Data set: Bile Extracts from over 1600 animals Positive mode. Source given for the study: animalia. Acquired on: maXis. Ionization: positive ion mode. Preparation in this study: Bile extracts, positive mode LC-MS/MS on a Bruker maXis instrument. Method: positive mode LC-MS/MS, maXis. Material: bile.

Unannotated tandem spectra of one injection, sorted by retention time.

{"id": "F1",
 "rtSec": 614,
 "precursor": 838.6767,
 "mz": [158.9637, 226.9450, 362.9011, 362.9319, 369.3480, 834.6273, 835.6110, 835.6473, 836.6417, 838.6771],
 "intensity": [547, 1532, 401, 594, 367, 502, 468, 670, 809, 10000]}

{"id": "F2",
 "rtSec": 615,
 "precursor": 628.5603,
 "mz": [261.1133, 265.1236, 560.4916, 599.5505, 625.6309, 626.4990, 626.5508, 626.6147, 628.5521],
 "intensity": [449, 660, 981, 481, 1847, 686, 879, 1661, 10000]}

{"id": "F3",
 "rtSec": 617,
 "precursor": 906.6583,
 "mz": [226.9472, 836.6406, 837.6475, 838.5228, 838.5954, 838.6667, 839.6614, 840.6523, 841.6767, 862.3225],
 "intensity": [1780, 962, 754, 1238, 2556, 10000, 5278, 2937, 1111, 529]}

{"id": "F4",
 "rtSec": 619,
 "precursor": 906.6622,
 "mz": [158.9647, 226.9514, 836.5999, 836.6685, 838.5159, 838.5765, 838.6764, 839.6746, 840.6155, 840.6756],
 "intensity": [1042, 3547, 987, 2333, 995, 1581, 10000, 5483, 1316, 1688]}

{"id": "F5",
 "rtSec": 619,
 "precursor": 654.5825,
 "mz": [130.0492, 294.2736, 368.3250, 606.5764, 616.5789, 626.5933, 634.5680, 635.5758, 652.5838, 654.5782],
 "intensity": [902, 939, 801, 801, 786, 1113, 2252, 1140, 10000, 8369]}

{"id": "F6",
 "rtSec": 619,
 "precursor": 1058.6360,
 "mz": [158.9627, 226.9348, 226.9481, 725.5606, 854.5268, 854.5724, 854.6730, 855.6675, 856.6782, 877.6527],
 "intensity": [779, 1459, 1887, 1589, 1498, 1360, 10000, 5181, 1123, 1406]}

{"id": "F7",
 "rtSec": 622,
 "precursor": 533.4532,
 "mz": [133.1003, 166.0893, 200.9592, 320.3198, 482.4601, 500.4865, 531.4076, 531.4800, 531.5854, 533.4551],
 "intensity": [496, 496, 560, 567, 517, 673, 1035, 532, 609, 10000]}

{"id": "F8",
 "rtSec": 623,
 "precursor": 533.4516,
 "mz": [158.9415, 226.9528, 269.2854, 292.2504, 531.3579, 531.4647, 531.5561, 533.4484],
 "intensity": [648, 842, 474, 581, 628, 788, 474, 10000]}

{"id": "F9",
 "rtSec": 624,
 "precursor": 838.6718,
 "mz": [226.9486, 362.9269, 430.9108, 704.6134, 705.6243, 769.5715, 834.6426, 835.6456, 836.6602, 838.6710],
 "intensity": [2546, 667, 486, 1265, 325, 339, 681, 322, 5942, 10000]}

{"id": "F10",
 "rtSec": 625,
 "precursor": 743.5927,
 "mz": [200.9510, 373.1972, 375.2181, 377.2278, 604.5612, 678.5989, 679.5653, 679.6054, 741.5606, 743.5932],
 "intensity": [1589, 616, 954, 1126, 859, 7637, 1366, 2218, 1221, 10000]}

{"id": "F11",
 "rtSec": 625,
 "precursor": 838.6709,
 "mz": [158.9632, 226.9509, 362.9257, 704.6005, 834.6783, 835.5637, 836.4720, 836.5515, 836.6627, 838.6751],
 "intensity": [468, 2468, 452, 827, 695, 504, 546, 1270, 7637, 10000]}

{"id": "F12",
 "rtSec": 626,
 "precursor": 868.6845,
 "mz": [158.9630, 216.9241, 226.9459, 323.2061, 730.6173, 865.6050, 865.6652, 866.6135, 866.6625, 868.6846],
 "intensity": [387, 381, 1131, 410, 609, 483, 439, 903, 615, 10000]}

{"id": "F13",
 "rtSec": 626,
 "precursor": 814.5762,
 "mz": [158.9650, 200.9520, 264.2617, 278.2831, 678.4476, 678.5974, 679.6040, 680.5810, 811.6602, 812.6631],
 "intensity": [784, 1025, 1337, 1525, 928, 10000, 3367, 1313, 832, 1274]}

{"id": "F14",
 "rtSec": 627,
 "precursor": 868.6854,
 "mz": [158.9660, 184.0815, 203.1539, 226.9502, 617.5486, 666.5709, 864.6709, 865.6357, 866.6581, 868.6829],
 "intensity": [602, 244, 266, 1241, 196, 227, 394, 525, 728, 10000]}

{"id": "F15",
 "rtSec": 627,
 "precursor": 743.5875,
 "mz": [200.9505, 226.9461, 375.2116, 377.3248, 674.6112, 678.4645, 678.5984, 679.6103, 741.5543, 743.5850],
 "intensity": [1165, 696, 1057, 588, 767, 1017, 9785, 1904, 791, 10000]}

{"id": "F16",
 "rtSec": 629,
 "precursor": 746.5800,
 "mz": [200.9489, 377.2293, 377.3232, 378.2229, 678.5982, 679.6016, 680.6036, 743.5946, 744.5002, 744.5897],
 "intensity": [598, 1104, 581, 761, 10000, 3997, 1109, 4878, 735, 3643]}

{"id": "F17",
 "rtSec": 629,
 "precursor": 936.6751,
 "mz": [226.9477, 430.9130, 868.5370, 868.5801, 868.6880, 869.6094, 869.6944, 870.6879, 933.6688, 934.6606],
 "intensity": [1025, 725, 895, 1187, 10000, 1841, 6562, 1974, 2129, 1357]}

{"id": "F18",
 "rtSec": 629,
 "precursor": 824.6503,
 "mz": [164.9224, 205.1628, 226.9500, 369.3559, 820.6746, 821.5122, 821.5767, 821.6525, 822.6384, 824.6562],
 "intensity": [795, 618, 1288, 651, 1814, 1019, 762, 1774, 6831, 10000]}

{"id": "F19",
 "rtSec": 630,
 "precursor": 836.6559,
 "mz": [226.9494, 264.2625, 362.9262, 393.2330, 654.6062, 832.6392, 833.6597, 834.5715, 834.6686, 836.6576],
 "intensity": [1796, 263, 559, 458, 257, 484, 540, 294, 1012, 10000]}

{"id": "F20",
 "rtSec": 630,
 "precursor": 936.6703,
 "mz": [158.9650, 216.9252, 226.9454, 868.6742, 869.6848, 870.6824, 871.6953, 933.5997, 933.6685, 934.6599],
 "intensity": [402, 464, 897, 10000, 5005, 1550, 486, 713, 1528, 1398]}

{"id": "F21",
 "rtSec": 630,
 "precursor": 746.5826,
 "mz": [200.9502, 377.2275, 377.3107, 678.5947, 679.5191, 679.6027, 680.6047, 743.5728, 744.4890, 744.5928],
 "intensity": [1644, 2207, 1628, 10000, 1133, 5215, 1962, 4397, 912, 4160]}

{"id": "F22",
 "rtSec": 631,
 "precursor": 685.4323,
 "mz": [164.0063, 184.0644, 226.9457, 313.1654, 616.5588, 617.5655, 682.5287, 682.5704, 683.5856, 685.4321],
 "intensity": [633, 967, 869, 862, 1085, 890, 682, 1460, 3352, 10000]}

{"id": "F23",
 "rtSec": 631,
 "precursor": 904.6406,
 "mz": [226.9512, 362.9257, 430.9163, 836.4587, 836.6561, 837.6664, 838.6743, 839.6668, 840.6357, 901.6432],
 "intensity": [2515, 1052, 593, 518, 10000, 5723, 3816, 959, 602, 816]}

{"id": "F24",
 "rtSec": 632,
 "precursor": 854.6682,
 "mz": [158.9648, 165.9065, 226.9502, 370.3355, 667.4833, 715.5457, 725.5586, 851.6559, 852.6960, 854.6671],
 "intensity": [1191, 266, 725, 312, 269, 269, 452, 327, 4436, 10000]}

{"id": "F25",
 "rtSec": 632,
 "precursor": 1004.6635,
 "mz": [216.9158, 226.9490, 362.9244, 430.9160, 868.5540, 868.6838, 869.6216, 869.6927, 870.7033, 1000.7072],
 "intensity": [635, 1299, 439, 430, 1554, 10000, 1567, 4858, 1367, 622]}

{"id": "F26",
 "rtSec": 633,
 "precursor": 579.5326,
 "mz": [128.9543, 211.0527, 211.0934, 245.0633, 264.2710, 282.3135, 292.1661, 320.3093, 577.5078, 579.5344],
 "intensity": [302, 427, 1873, 274, 378, 302, 338, 386, 395, 10000]}

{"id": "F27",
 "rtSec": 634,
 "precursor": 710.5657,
 "mz": [642.4069, 642.4501, 642.5786, 643.5807, 644.5853],
 "intensity": [433, 598, 10000, 4131, 1125]}

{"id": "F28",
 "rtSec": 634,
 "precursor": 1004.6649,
 "mz": [158.9636, 226.9498, 294.9271, 868.5385, 868.5773, 868.6865, 869.5369, 869.5990, 869.6962, 870.6915],
 "intensity": [1337, 1409, 813, 1066, 1674, 10000, 975, 1505, 7207, 2113]}

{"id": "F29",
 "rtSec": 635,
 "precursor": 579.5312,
 "mz": [203.1901, 211.0795, 211.0977, 264.2495, 577.5196, 579.5292],
 "intensity": [308, 293, 597, 362, 435, 10000]}

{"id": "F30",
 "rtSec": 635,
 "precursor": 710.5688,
 "mz": [642.4410, 642.5762, 643.5769, 644.5866],
 "intensity": [497, 10000, 3389, 1231]}

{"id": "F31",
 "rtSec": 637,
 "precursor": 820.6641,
 "mz": [158.9607, 226.9478, 616.5654, 680.5949, 681.6093, 684.5956, 817.5073, 817.5842, 818.6285, 820.6666],
 "intensity": [446, 453, 245, 295, 277, 209, 259, 355, 279, 10000]}

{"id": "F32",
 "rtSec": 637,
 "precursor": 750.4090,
 "mz": [616.5521, 617.5372, 678.5934, 680.5917, 681.5970, 709.2482, 709.3803, 710.3921, 711.3737, 712.3813],
 "intensity": [1451, 562, 727, 1864, 1366, 543, 10000, 4836, 5684, 1924]}

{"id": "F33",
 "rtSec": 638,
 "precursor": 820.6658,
 "mz": [158.9711, 226.9546, 617.5724, 680.5371, 680.5905, 681.5532, 681.6027, 686.4409, 818.6131, 820.6616],
 "intensity": [291, 392, 162, 260, 293, 214, 265, 173, 276, 10000]}

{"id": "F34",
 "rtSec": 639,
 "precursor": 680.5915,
 "mz": [147.1091, 226.9516, 381.1279, 616.5327, 616.5692, 677.5131, 678.5019, 678.5718, 678.6052, 680.5891],
 "intensity": [365, 301, 301, 404, 648, 641, 326, 695, 783, 10000]}

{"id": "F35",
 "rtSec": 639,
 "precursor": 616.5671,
 "mz": [121.0639, 205.1854, 216.9281, 252.2674, 264.2649, 282.2767, 584.4451, 614.5710, 614.6602, 616.5584],
 "intensity": [592, 575, 616, 1331, 10000, 2277, 583, 1479, 583, 8579]}

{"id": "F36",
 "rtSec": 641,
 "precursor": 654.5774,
 "mz": [138.0452, 283.1577, 338.3155, 453.2726, 635.5930, 651.4892, 651.5573, 652.5002, 652.5891, 654.5793],
 "intensity": [206, 219, 245, 237, 219, 390, 330, 306, 1010, 10000]}

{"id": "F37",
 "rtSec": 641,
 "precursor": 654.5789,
 "mz": [158.9621, 221.1144, 226.9462, 264.2697, 283.1487, 606.5959, 651.5417, 652.5035, 652.5835, 654.5767],
 "intensity": [381, 202, 207, 226, 536, 334, 407, 433, 1405, 10000]}

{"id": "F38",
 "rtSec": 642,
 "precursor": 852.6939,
 "mz": [203.1108, 216.9314, 226.9500, 283.2022, 284.1843, 373.0825, 669.5848, 849.6241, 850.6553, 852.6888],
 "intensity": [224, 224, 618, 244, 239, 226, 322, 251, 1226, 10000]}

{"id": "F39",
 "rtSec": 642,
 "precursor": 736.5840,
 "mz": [184.0709, 226.9542, 349.1939, 366.2604, 668.4767, 668.5936, 669.5935, 670.5934, 733.5422, 734.5583],
 "intensity": [774, 786, 1042, 798, 750, 10000, 4675, 1092, 1536, 1238]}

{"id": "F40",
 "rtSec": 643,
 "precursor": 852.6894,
 "mz": [95.0881, 226.9462, 296.1573, 308.2773, 832.7120, 848.7411, 850.5674, 850.6397, 850.6727, 852.6896],
 "intensity": [217, 737, 277, 193, 193, 210, 394, 737, 939, 10000]}

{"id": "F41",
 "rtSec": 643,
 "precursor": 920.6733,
 "mz": [226.9339, 447.8967, 850.6740, 852.6904, 853.6837, 854.6697, 855.6927, 917.6606, 918.6727, 920.6611],
 "intensity": [762, 522, 1152, 10000, 4407, 4060, 1366, 2249, 1255, 651]}

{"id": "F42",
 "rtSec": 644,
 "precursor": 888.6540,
 "mz": [158.9637, 226.9470, 820.5812, 820.6614, 821.6317, 821.6746, 822.6389, 824.6611, 885.5857, 886.6243],
 "intensity": [1195, 1442, 1462, 10000, 1499, 3770, 1661, 944, 818, 770]}

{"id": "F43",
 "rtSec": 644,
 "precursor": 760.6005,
 "mz": [184.0706, 226.9440, 393.2244, 692.4973, 692.6108, 693.5099, 693.6182, 694.5400, 694.6218, 757.5804],
 "intensity": [770, 616, 637, 711, 10000, 818, 3992, 565, 1677, 568]}

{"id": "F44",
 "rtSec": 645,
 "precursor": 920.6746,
 "mz": [226.9531, 850.6770, 852.6868, 853.5609, 853.6900, 854.6622, 855.6572, 917.6705, 918.6347, 918.6638],
 "intensity": [1129, 1779, 10000, 933, 6318, 3801, 1000, 1893, 1095, 1473]}

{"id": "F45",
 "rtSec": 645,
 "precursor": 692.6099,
 "mz": [184.0722, 216.9261, 226.9320, 241.2768, 321.0531, 321.1605, 689.4874, 690.4855, 690.6270, 692.6104],
 "intensity": [5288, 2025, 1379, 718, 653, 2517, 1996, 1611, 682, 10000]}

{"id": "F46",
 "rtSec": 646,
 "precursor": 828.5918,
 "mz": [216.9130, 226.9405, 282.2744, 300.2979, 650.6443, 692.6127, 693.6167, 694.5674, 694.6124, 825.6356],
 "intensity": [548, 565, 668, 662, 615, 10000, 4993, 765, 925, 1216]}

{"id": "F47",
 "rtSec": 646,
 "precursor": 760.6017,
 "mz": [226.9521, 692.5093, 692.6122, 693.4712, 693.5071, 693.6158, 694.5870, 694.6224, 714.6048, 757.5691],
 "intensity": [453, 1171, 10000, 521, 583, 4985, 948, 997, 464, 475]}

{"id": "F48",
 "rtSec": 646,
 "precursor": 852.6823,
 "mz": [158.9653, 177.1550, 226.9531, 243.9436, 335.1993, 344.1518, 542.5024, 718.6287, 850.6605, 852.6856],
 "intensity": [240, 231, 739, 320, 243, 309, 270, 298, 2795, 10000]}

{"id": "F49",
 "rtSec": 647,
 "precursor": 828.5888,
 "mz": [226.9404, 650.6437, 668.6426, 692.4697, 692.6096, 693.6187, 694.6329, 825.6569, 826.6274, 826.6512],
 "intensity": [693, 1083, 895, 961, 10000, 3672, 1499, 551, 576, 617]}

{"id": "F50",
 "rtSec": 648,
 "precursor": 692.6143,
 "mz": [184.0738, 216.9144, 218.9147, 226.9508, 321.1680, 323.1809, 689.5152, 689.6110, 690.5074, 692.6200],
 "intensity": [3762, 1080, 762, 908, 4277, 751, 2717, 1340, 1404, 10000]}

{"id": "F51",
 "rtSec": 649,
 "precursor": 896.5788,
 "mz": [158.9631, 226.9510, 234.1125, 281.0758, 692.5327, 692.6100, 693.5882, 693.6329, 830.5416, 894.7018],
 "intensity": [5215, 10000, 695, 842, 884, 2712, 836, 1049, 695, 811]}

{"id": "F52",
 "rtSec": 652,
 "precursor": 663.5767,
 "mz": [226.9522, 264.2745, 282.2786, 295.1462, 296.1773, 300.2896, 660.5861, 660.6139, 661.5757, 663.5722],
 "intensity": [1373, 954, 760, 582, 592, 896, 1289, 1195, 598, 10000]}

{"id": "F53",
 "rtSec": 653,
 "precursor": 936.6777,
 "mz": [158.9647, 226.9512, 662.6028, 663.5663, 868.5646, 868.6923, 869.6686, 870.6948, 933.6315, 933.6860],
 "intensity": [4583, 7090, 1522, 1171, 1785, 10000, 5122, 1753, 932, 1068]}

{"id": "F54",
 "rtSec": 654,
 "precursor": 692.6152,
 "mz": [158.9629, 184.0794, 226.9498, 321.1618, 689.5297, 689.5873, 689.6301, 690.5743, 690.6365, 692.6161],
 "intensity": [1063, 2031, 1493, 933, 1084, 1816, 2089, 1120, 1041, 10000]}

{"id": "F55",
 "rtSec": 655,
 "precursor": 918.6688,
 "mz": [158.9645, 226.9512, 850.5281, 850.6842, 851.6846, 852.6799, 853.6998, 854.6925, 886.6413, 918.6733],
 "intensity": [1241, 3786, 1358, 8175, 5761, 4188, 2940, 1709, 1397, 10000]}

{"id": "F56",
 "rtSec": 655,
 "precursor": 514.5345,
 "mz": [175.0182, 228.2150, 250.2140, 256.2617, 257.2455, 283.2671, 449.2357, 498.5106, 512.4919, 514.5334],
 "intensity": [182, 156, 160, 783, 210, 195, 201, 208, 389, 10000]}

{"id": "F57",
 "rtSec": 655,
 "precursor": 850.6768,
 "mz": [158.9625, 162.0155, 226.9455, 296.2899, 325.1590, 781.6307, 847.5969, 848.6523, 848.6990, 850.6740],
 "intensity": [1245, 409, 2289, 360, 394, 345, 457, 494, 397, 10000]}

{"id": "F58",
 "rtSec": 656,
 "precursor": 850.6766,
 "mz": [158.9671, 226.9491, 275.1030, 467.3344, 643.4691, 644.5905, 667.6390, 711.4655, 847.5850, 850.6758],
 "intensity": [1113, 735, 278, 293, 278, 275, 309, 284, 325, 10000]}

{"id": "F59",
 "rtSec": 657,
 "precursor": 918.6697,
 "mz": [158.9619, 226.9477, 243.0591, 850.6808, 851.6790, 852.6913, 853.6797, 853.7032, 854.6642, 918.6741],
 "intensity": [1259, 2872, 1719, 10000, 6202, 5209, 1746, 2107, 1253, 8634]}

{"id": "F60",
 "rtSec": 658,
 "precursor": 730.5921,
 "mz": [365.1914, 366.1921, 660.5886, 661.5853, 662.4735, 662.6048, 663.6072, 664.6205, 727.6022, 728.6087],
 "intensity": [6821, 1366, 5044, 1732, 699, 10000, 4170, 831, 4568, 3301]}

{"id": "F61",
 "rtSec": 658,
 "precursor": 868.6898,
 "mz": [158.9620, 226.9478, 662.6078, 663.5475, 663.6000, 799.6169, 860.9145, 865.6555, 866.7189, 868.6915],
 "intensity": [6167, 5459, 1404, 885, 727, 603, 845, 964, 2661, 10000]}

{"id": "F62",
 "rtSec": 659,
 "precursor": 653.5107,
 "mz": [158.9586, 177.0690, 253.1466, 283.1546, 285.1630, 320.3228, 388.3466, 651.5068, 651.6512, 653.5066],
 "intensity": [1335, 1136, 1591, 1378, 10000, 1733, 1165, 1207, 1265, 6177]}

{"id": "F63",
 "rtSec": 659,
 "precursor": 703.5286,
 "mz": [184.0726, 226.9503, 335.1814, 336.1801, 337.1934, 703.5287],
 "intensity": [2878, 1083, 10000, 1361, 571, 4216]}

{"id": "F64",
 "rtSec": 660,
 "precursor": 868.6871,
 "mz": [158.9653, 159.9638, 164.9229, 226.9543, 662.5722, 662.6037, 663.6072, 668.5829, 866.6898, 868.6907],
 "intensity": [3110, 459, 434, 3003, 525, 823, 484, 418, 2737, 10000]}

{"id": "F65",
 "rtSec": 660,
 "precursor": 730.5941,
 "mz": [365.1991, 660.5908, 662.4825, 662.6078, 663.5037, 663.6185, 664.6230, 727.5251, 727.6002, 728.6022],
 "intensity": [4180, 4167, 1343, 10000, 1451, 4790, 1481, 1643, 6870, 5786]}

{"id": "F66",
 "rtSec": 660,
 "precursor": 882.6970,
 "mz": [218.9117, 226.9530, 284.1195, 749.5497, 815.4525, 878.7179, 879.6227, 879.7026, 880.6523, 880.7110],
 "intensity": [7178, 5769, 6909, 6106, 6038, 8992, 6508, 7447, 9121, 10000]}

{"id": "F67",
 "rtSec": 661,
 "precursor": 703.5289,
 "mz": [184.0739, 335.1821, 336.1870, 703.5289],
 "intensity": [645, 10000, 1814, 4683]}

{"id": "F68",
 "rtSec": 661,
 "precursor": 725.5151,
 "mz": [339.1537, 340.1552, 357.1614, 358.1653, 542.4860, 656.6002, 657.6023, 666.4878, 685.4382, 725.5190],
 "intensity": [2522, 825, 10000, 2159, 1328, 2986, 1705, 1217, 1132, 2571]}

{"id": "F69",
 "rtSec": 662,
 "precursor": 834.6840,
 "mz": [158.9634, 203.0519, 226.9498, 362.9202, 369.3391, 703.5316, 831.5778, 832.5351, 832.6510, 834.6831],
 "intensity": [375, 228, 1729, 252, 296, 241, 351, 269, 261, 10000]}

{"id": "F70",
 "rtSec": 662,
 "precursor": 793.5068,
 "mz": [339.1466, 357.1653, 358.1625, 369.3476, 542.4973, 656.5281, 656.5951, 657.5966, 725.5110, 726.5201],
 "intensity": [1233, 10000, 2449, 1274, 1272, 1041, 3479, 1602, 7285, 2805]}

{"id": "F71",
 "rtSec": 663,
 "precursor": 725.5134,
 "mz": [339.1523, 357.1644, 358.1669, 369.3535, 542.4904, 656.5934, 657.5938, 666.4786, 685.4373, 725.5059],
 "intensity": [3013, 10000, 1862, 662, 1812, 2435, 1277, 933, 635, 1482]}

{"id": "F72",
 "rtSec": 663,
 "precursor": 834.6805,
 "mz": [158.9624, 226.9542, 264.2675, 349.1863, 362.9338, 703.5325, 831.6448, 832.5572, 832.6451, 834.6822],
 "intensity": [219, 428, 179, 239, 236, 247, 180, 195, 211, 10000]}

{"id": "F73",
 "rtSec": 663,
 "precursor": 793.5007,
 "mz": [339.1374, 357.1638, 358.1666, 656.6038, 657.5653, 657.5983, 666.4929, 725.5103, 726.5158, 727.5209],
 "intensity": [1109, 10000, 2369, 2688, 1255, 1091, 1545, 6538, 3630, 1073]}

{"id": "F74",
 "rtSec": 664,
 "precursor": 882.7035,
 "mz": [135.0014, 158.9613, 226.9522, 227.9614, 271.0954, 814.5026, 879.7111, 880.6415, 880.6841, 882.7080],
 "intensity": [525, 525, 485, 424, 479, 430, 549, 634, 1688, 10000]}

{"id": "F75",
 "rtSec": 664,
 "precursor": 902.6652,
 "mz": [158.9630, 226.9495, 834.6725, 835.6803, 836.5960, 836.6759, 837.6697, 838.6729],
 "intensity": [809, 2042, 10000, 5913, 721, 1906, 992, 564]}

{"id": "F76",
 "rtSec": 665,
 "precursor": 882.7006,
 "mz": [216.9190, 226.9458, 270.9704, 746.5697, 746.6237, 815.4951, 817.6577, 880.6147, 880.6588, 882.6920],
 "intensity": [533, 657, 550, 528, 494, 482, 544, 724, 943, 10000]}

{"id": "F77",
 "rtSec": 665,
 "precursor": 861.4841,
 "mz": [158.9631, 226.9473, 339.1469, 357.1620, 358.1642, 542.4829, 666.4860, 725.4310, 725.5044, 726.5148],
 "intensity": [3975, 2605, 1906, 10000, 2075, 1553, 3274, 2148, 6040, 3489]}

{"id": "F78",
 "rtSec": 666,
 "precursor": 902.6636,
 "mz": [158.9616, 226.9501, 362.9188, 834.4886, 834.6755, 835.6819, 836.6778, 856.6844],
 "intensity": [746, 2062, 497, 671, 10000, 4463, 1544, 402]}

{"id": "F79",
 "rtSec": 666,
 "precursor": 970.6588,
 "mz": [158.9643, 226.9516, 430.9079, 834.4806, 834.6788, 835.6810, 836.6801, 837.6892, 838.6613, 967.6828],
 "intensity": [478, 2915, 617, 566, 10000, 6504, 1946, 671, 550, 461]}

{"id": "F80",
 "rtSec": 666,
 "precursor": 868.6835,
 "mz": [158.9648, 226.9461, 662.5952, 663.5858, 799.5014, 865.6397, 865.6908, 866.5560, 866.6984, 868.6814],
 "intensity": [1109, 2903, 878, 801, 583, 833, 718, 602, 6040, 10000]}

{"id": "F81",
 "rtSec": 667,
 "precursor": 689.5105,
 "mz": [321.1653, 322.1691, 689.5108],
 "intensity": [10000, 1423, 3789]}

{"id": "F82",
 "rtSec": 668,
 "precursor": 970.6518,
 "mz": [226.9555, 294.9190, 362.9270, 834.6832, 835.6799, 836.6051, 836.6747, 837.6657, 838.6507],
 "intensity": [2303, 530, 1050, 10000, 5278, 837, 1838, 633, 606]}

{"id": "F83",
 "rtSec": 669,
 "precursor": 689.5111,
 "mz": [321.1654, 322.1702, 689.5102],
 "intensity": [10000, 1658, 3801]}

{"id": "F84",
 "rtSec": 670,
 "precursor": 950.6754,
 "mz": [226.9519, 882.5662, 882.6220, 882.6917, 883.5894, 883.6862, 884.4825, 884.7180, 947.6713, 948.6539],
 "intensity": [1533, 2021, 2449, 10000, 831, 3379, 793, 1121, 2029, 1182]}

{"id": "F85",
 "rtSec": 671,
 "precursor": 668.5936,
 "mz": [137.0596, 158.9586, 226.9529, 283.2864, 369.3417, 664.4705, 666.6408, 668.5931],
 "intensity": [573, 1027, 2993, 573, 820, 533, 804, 10000]}

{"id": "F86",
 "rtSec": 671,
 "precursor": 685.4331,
 "mz": [321.1657, 322.1740, 619.4956, 683.5703, 683.6158, 685.4338],
 "intensity": [10000, 415, 415, 502, 529, 3018]}

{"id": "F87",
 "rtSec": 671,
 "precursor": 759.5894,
 "mz": [321.1686, 389.2263, 391.2420, 392.2521, 689.5169, 692.6060, 693.6243, 694.6184, 757.6021, 759.5977],
 "intensity": [953, 1318, 10000, 2629, 1057, 3694, 2100, 983, 1229, 7246]}

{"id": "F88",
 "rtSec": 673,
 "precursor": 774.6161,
 "mz": [226.9520, 405.2597, 407.2446, 706.6306, 707.6349, 708.5921, 708.6389, 771.5777, 771.6216, 774.6202],
 "intensity": [1554, 1835, 575, 10000, 4126, 620, 658, 881, 635, 836]}

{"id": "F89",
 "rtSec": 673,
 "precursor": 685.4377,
 "mz": [296.2816, 316.1566, 321.1677, 369.3073, 369.3615, 649.6304, 666.6146, 682.6287, 682.7018, 683.5820],
 "intensity": [497, 620, 10000, 521, 900, 433, 521, 851, 492, 1131]}

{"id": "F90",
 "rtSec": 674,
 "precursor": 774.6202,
 "mz": [226.9514, 405.2638, 706.4570, 706.5405, 706.6317, 707.5106, 707.6348, 708.6307, 771.5647, 772.6204],
 "intensity": [3694, 1077, 593, 1981, 10000, 533, 6484, 1997, 887, 593]}

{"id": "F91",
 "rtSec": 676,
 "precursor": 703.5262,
 "mz": [158.9613, 184.0714, 226.9505, 294.9299, 333.1684, 334.2001, 335.1822, 336.1824, 337.1912, 701.5071],
 "intensity": [2059, 10000, 7666, 819, 4919, 3879, 9189, 2201, 1643, 2435]}

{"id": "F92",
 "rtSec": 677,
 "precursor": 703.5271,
 "mz": [158.9628, 184.0728, 226.9505, 333.1679, 334.1983, 335.1801, 336.1832, 337.1925, 701.5120, 703.5227],
 "intensity": [2001, 10000, 6636, 4133, 3052, 7549, 1443, 2095, 1782, 4309]}

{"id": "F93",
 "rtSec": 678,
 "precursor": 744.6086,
 "mz": [200.9521, 270.9659, 336.9213, 377.2339, 378.2268, 379.1942, 675.6037, 676.6157, 677.6234, 678.6212],
 "intensity": [1279, 740, 600, 1674, 560, 514, 528, 10000, 3774, 1282]}

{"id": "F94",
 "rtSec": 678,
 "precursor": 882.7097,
 "mz": [134.9959, 158.9632, 226.9528, 227.9587, 234.0383, 406.0061, 676.6172, 815.5452, 846.6557, 882.7059],
 "intensity": [722, 4722, 6748, 1584, 575, 543, 939, 505, 709, 10000]}

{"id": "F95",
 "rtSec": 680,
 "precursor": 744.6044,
 "mz": [134.9991, 200.9508, 226.9415, 239.1302, 270.9798, 377.2250, 676.6111, 677.6181, 678.5695, 678.6228],
 "intensity": [676, 1257, 775, 779, 1154, 1279, 10000, 4150, 707, 1447]}

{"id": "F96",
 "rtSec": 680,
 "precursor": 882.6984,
 "mz": [158.9623, 226.9486, 270.9748, 406.9534, 676.5872, 676.6298, 815.4968, 879.6779, 880.7068, 882.6883],
 "intensity": [5049, 6152, 1118, 811, 1044, 1599, 1454, 942, 1505, 10000]}

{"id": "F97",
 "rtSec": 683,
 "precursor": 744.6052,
 "mz": [361.2327, 362.2415, 375.2166, 377.2218, 379.2074, 674.6089, 676.6164, 677.6187, 678.6102, 741.5724],
 "intensity": [3950, 1359, 1400, 1847, 1692, 2074, 10000, 4482, 1913, 1890]}

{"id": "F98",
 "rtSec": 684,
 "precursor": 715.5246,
 "mz": [335.1826, 347.1841, 349.1978, 349.2888, 350.1980, 644.5978, 645.5787, 715.5253],
 "intensity": [3440, 979, 10000, 401, 2522, 587, 559, 3853]}

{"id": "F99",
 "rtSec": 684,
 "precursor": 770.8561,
 "mz": [158.9624, 226.9510, 227.9544, 294.9413, 362.9221, 430.9026, 702.6368, 706.6321, 707.6456, 767.6674],
 "intensity": [1461, 10000, 544, 880, 1165, 1010, 918, 5210, 790, 544]}

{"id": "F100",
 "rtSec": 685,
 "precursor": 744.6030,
 "mz": [361.2392, 377.2214, 379.2030, 674.6109, 675.5989, 676.6207, 677.6247, 678.6151, 741.5660, 742.5817],
 "intensity": [3125, 1589, 1666, 1681, 1047, 10000, 3337, 1120, 1489, 1676]}
